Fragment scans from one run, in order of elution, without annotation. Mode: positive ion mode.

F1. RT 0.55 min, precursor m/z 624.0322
- tall: 622.0289
- medium: 540.0047
- short: 558.0140; 477.9872

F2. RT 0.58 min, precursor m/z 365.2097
- tall: 262.1386; 157.0961; 185.0902; 333.1701; 147.1119; 284.1211; 209.0914; 141.1022; 185.1644; 130.0831; 169.1000; 129.1034; 152.0539; 256.1277; 127.0864; 141.0654; 168.0812; 238.1120; 148.1207
- medium: 226.1184; 245.1100; 303.1324; 213.1590; 186.1685; 331.2071; 100.0438; 135.8972; 154.0836; 166.0318; 302.1557; 280.1606; 302.8955; 159.0771; 107.0885; 170.1240; 206.0940

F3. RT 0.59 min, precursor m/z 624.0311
- tall: 622.0287
- medium: 540.0048; 477.9872
- short: 558.0146; 393.9696

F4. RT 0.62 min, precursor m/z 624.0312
- tall: 622.0285
- medium: 540.0043
- short: 477.9876; 558.0146; 475.9910; 393.9691

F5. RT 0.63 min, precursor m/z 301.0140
- tall: 186.0886; 221.0570; 185.0809; 204.0320; 108.0670
- medium: 223.0552; 222.0596; 187.0907; 219.0386; 169.0618; 159.0772; 107.0602; 205.0325
- short: 206.0298; 170.0692; 158.0730; 220.0463; 136.0617

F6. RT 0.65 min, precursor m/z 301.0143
- tall: 186.0885; 221.0579; 185.0810; 108.0674
- medium: 187.0912; 204.0317; 223.0555; 206.0283; 107.0595; 219.0410; 169.0623; 222.0617; 170.0708
- short: 205.0334; 159.0773; 146.0680

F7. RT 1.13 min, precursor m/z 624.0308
- tall: 622.0287
- medium: 540.0038
- short: 477.9880; 558.0146; 475.9916

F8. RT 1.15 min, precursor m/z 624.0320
- tall: 622.0290
- medium: 540.0041
- short: 477.9872; 558.0149; 475.9922; 393.9692

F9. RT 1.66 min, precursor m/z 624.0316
- tall: 622.0287
- medium: 540.0046
- short: 477.9874; 558.0147; 393.9695; 475.9925

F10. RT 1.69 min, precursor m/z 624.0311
- tall: 622.0286
- medium: 540.0039
- short: 477.9868; 558.0144

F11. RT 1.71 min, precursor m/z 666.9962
- tall: 622.0276
- medium: 623.0271; 540.0010; 602.0238; 558.0065; 393.9681
- short: 333.9475; 455.9841; 477.9800; 472.1902; 191.9571; 624.0304; 135.0527; 622.1292; 656.9993; 519.9509; 274.9350; 442.7021; 415.9717; 257.2244; 204.9769; 496.2323; 627.4767; 556.3370; 118.8828

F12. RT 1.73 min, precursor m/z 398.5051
- tall: 115.9594; 133.9693; 247.9305; 373.9630; 316.9849; 229.9187; 351.9667
- medium: 311.9425; 395.9609; 186.9634; 113.9646; 331.9529; 296.9342; 212.9125; 274.9275; 333.9512; 287.9494; 313.2021; 227.9902; 375.9598; 151.0319; 329.1735; 355.9608; 145.9969; 251.0608; 103.0079; 213.1243; 260.7782; 295.9662; 237.0021; 269.9434; 270.9221; 294.0427; 317.9857; 321.0022; 136.0803

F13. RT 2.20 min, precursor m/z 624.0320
- tall: 622.0290
- medium: 540.0045
- short: 477.9872; 558.0153; 393.9696

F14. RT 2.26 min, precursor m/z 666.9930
- tall: 622.0256
- medium: 623.0293; 540.0020; 477.9878
- short: 602.0206; 624.0430; 393.9650; 126.0153; 373.9626; 412.2534; 330.0579; 622.2496

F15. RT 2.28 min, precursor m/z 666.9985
- tall: 622.0251
- medium: 623.0320; 602.0209; 540.0032; 152.0540
- short: 457.9796; 472.2206; 642.9974; 624.0273; 413.9798; 664.7881; 430.6772; 622.1410; 217.0863; 399.6900; 500.2568; 562.0106; 192.9389; 352.9392; 215.1401; 167.0168; 289.9464; 483.2428; 263.0494; 506.0576; 639.9113; 436.7708; 136.0572; 393.9722; 496.6931

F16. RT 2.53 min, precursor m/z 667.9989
- tall: 622.0280; 623.0244; 540.0077
- medium: 477.9809; 475.9890; 620.3668; 393.9745; 558.0251; 602.0190; 421.1191; 567.9778; 603.0278; 328.1573; 136.0603; 537.1007; 634.9378; 152.0523; 107.0371; 360.8965; 348.1939; 456.9852
- short: 407.8058; 625.0642; 411.9911; 282.0569; 343.1015; 562.1282; 623.1623; 626.2261; 229.0283; 326.9881; 440.8471; 247.9243; 458.2268; 631.1368; 135.0296

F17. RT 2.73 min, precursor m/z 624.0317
- tall: 622.0284
- medium: 540.0048; 477.9879
- short: 558.0137; 393.9688; 475.9921

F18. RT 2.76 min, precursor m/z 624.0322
- tall: 622.0289
- medium: 540.0044
- short: 477.9883; 558.0146; 393.9688; 455.9860

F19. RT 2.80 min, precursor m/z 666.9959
- tall: 622.0261
- medium: 539.9975; 623.0315; 602.0123; 455.9831; 622.1455; 537.9995; 477.9860; 582.0134; 136.0607; 456.2547; 251.7637; 515.2477
- short: 427.0013; 541.0058; 657.0096; 126.0577; 293.1674; 290.7559; 558.0201; 544.7519; 153.0540; 415.9739; 633.2911; 133.8956; 402.1497; 174.0877; 605.0161; 624.3339; 258.1272; 299.1262; 410.2903; 519.1580; 521.1501; 630.2384; 83.8978

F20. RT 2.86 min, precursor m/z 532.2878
- tall: 532.2899; 229.1271; 175.1193; 158.0917; 112.0506; 152.0540; 110.0697; 159.0805; 244.1650; 136.0583; 342.2110; 287.1400
- medium: 398.8994; 389.1027; 111.8487; 307.9883; 265.1134; 380.2181; 113.0755; 467.9495; 176.1288; 186.1261; 301.0440; 275.0767; 529.2703; 218.8852; 293.1571; 301.6755; 144.0712; 153.0638; 282.1136; 142.0124; 393.4790; 115.0848; 399.6541; 97.9690

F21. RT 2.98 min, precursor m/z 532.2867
- tall: 532.2886; 175.1169; 287.1422
- medium: 229.1277; 158.0914; 176.1217; 201.1292; 187.1054; 185.1310; 125.9908; 260.1642; 240.0968; 492.5860; 506.2453; 141.0686; 146.0620; 474.9067; 530.6020; 264.1046; 339.1768; 342.2135; 97.0524; 298.8924; 114.0691; 174.0630; 225.2358; 344.2144; 205.1420; 231.0966; 411.6644; 455.6902; 272.1373; 312.6665; 115.0861; 136.0605; 264.8546

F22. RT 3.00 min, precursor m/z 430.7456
- tall: 136.0741; 155.0794; 169.1326; 147.1138; 129.1040; 110.0704; 248.1584; 127.0828; 266.1040; 197.1264
- medium: 200.1487; 98.0576; 230.1472; 275.1163; 107.0576; 159.0930; 424.8802; 128.0923; 185.1014; 327.1642; 318.1468; 157.1060; 304.8706; 130.0846; 210.1199; 283.1514; 131.9362; 319.1489; 175.1252; 334.6890; 419.1951; 387.1565; 165.1059; 114.9348; 201.0627; 254.1823

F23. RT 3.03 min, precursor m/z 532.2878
- tall: 532.2899; 175.1180; 287.1413; 229.1300
- medium: 174.0599; 158.0906; 157.1322; 176.1180; 157.1047; 173.1297; 114.0654; 186.1206; 146.0591; 114.0924; 231.1328; 246.1539; 342.2092; 159.0805; 519.7740; 183.0840; 189.0572; 409.3848; 204.1268; 372.7666; 462.2310; 187.0745; 301.1855; 304.6661; 327.1714; 167.0861; 239.1797; 329.1927; 120.0604; 211.1244; 341.1601; 509.7935

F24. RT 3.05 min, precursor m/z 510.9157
- tall: 110.0714; 175.1178; 136.0746; 488.2821; 365.1914; 489.2810; 304.1593; 201.0840; 337.1992; 408.2339; 269.1228; 173.0894; 152.0552; 209.0999; 417.2448; 185.1255; 337.1602; 137.0762; 112.0869
- medium: 309.1636; 248.1147; 465.2542; 129.0663; 287.1327; 338.2036; 359.1504; 157.1318; 266.1208; 238.1188; 120.0826; 158.0898; 208.1106; 331.2250; 119.0478; 314.1655; 181.1067

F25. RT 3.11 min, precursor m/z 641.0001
- tall: 602.0206; 152.0571
- medium: 317.9999; 562.6891; 402.9910; 500.2076; 429.1850; 324.1703; 444.7076; 481.4745; 529.2612; 220.9663; 563.2362; 246.1060; 374.2166; 440.7177; 445.2905; 545.1555; 195.1163; 214.1120; 517.7186; 558.0120; 469.6797; 620.0994; 136.0780; 213.1225; 576.8376; 603.0271; 623.0182; 227.1058; 230.1040; 378.7080; 595.9542; 602.6421; 117.0628; 477.9854

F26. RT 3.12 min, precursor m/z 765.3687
- tall: 175.1169; 739.9558; 110.0709; 365.1937; 695.9760; 337.1976; 677.9625; 652.3081; 540.0002; 436.2269; 209.1037; 651.8064; 721.9422; 408.2312; 181.1044; 297.9344; 365.1534; 602.0139; 273.1252; 443.2292; 498.2623
- medium: 665.3098; 622.0312; 740.9676; 467.7388; 413.1741; 471.0592; 436.8620; 697.0316; 197.1277; 395.1510; 111.0827; 252.1549; 391.2026; 157.1041; 434.9115

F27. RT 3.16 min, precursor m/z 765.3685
- tall: 765.3688; 110.0708; 365.1912; 337.1976; 209.0997; 436.2251; 175.1180; 651.8044; 488.2832; 652.3051; 266.1236; 181.1071; 238.1272
- medium: 408.2328; 745.3825; 192.0785; 287.1320; 493.2556; 716.3459; 400.2144; 292.1279; 228.1365; 304.1591; 602.0244; 269.1264; 338.1960; 417.2432; 652.8055; 746.3746; 622.2852; 695.9842; 258.1081; 329.1459; 200.1028; 715.8267; 157.0977

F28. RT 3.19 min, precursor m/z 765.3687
- tall: 110.0707; 765.3691; 337.1956; 365.1888; 209.1013; 175.1186; 408.2322; 436.2275; 651.8004; 652.3050; 266.1216; 715.8225; 181.1078; 602.0160; 238.1292
- medium: 756.3810; 337.1573; 677.9633; 157.0966; 158.0962; 192.0726; 136.0767; 652.8246; 756.8727; 400.2146; 687.3453; 488.2774; 111.0725; 243.1458; 657.3051; 695.9758; 745.3899; 287.1331; 739.9741; 523.2209; 280.1408

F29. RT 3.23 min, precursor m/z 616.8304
- tall: 393.9687; 173.1272; 226.1551; 540.0038; 129.1017; 330.1553; 477.9837; 201.1295; 499.5502; 278.1017; 415.9658; 611.9839; 558.0090; 455.9828; 363.6623; 585.2709; 374.2074; 587.3453; 97.0310; 527.9544; 177.0984; 337.1931; 472.0393; 331.9694; 456.0255; 141.1020; 254.1190; 349.9625; 156.1036; 396.8314; 102.0559; 169.0628; 211.1066; 223.1109; 140.0061; 256.1297

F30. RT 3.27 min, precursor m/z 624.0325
- tall: 622.0286
- medium: 540.0045
- short: 477.9874; 558.0145

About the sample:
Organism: Homo sapiens
Mass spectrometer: maXis
Method: aqueous extract, maXis
Material: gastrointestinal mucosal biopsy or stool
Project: Human dataset
MassIVE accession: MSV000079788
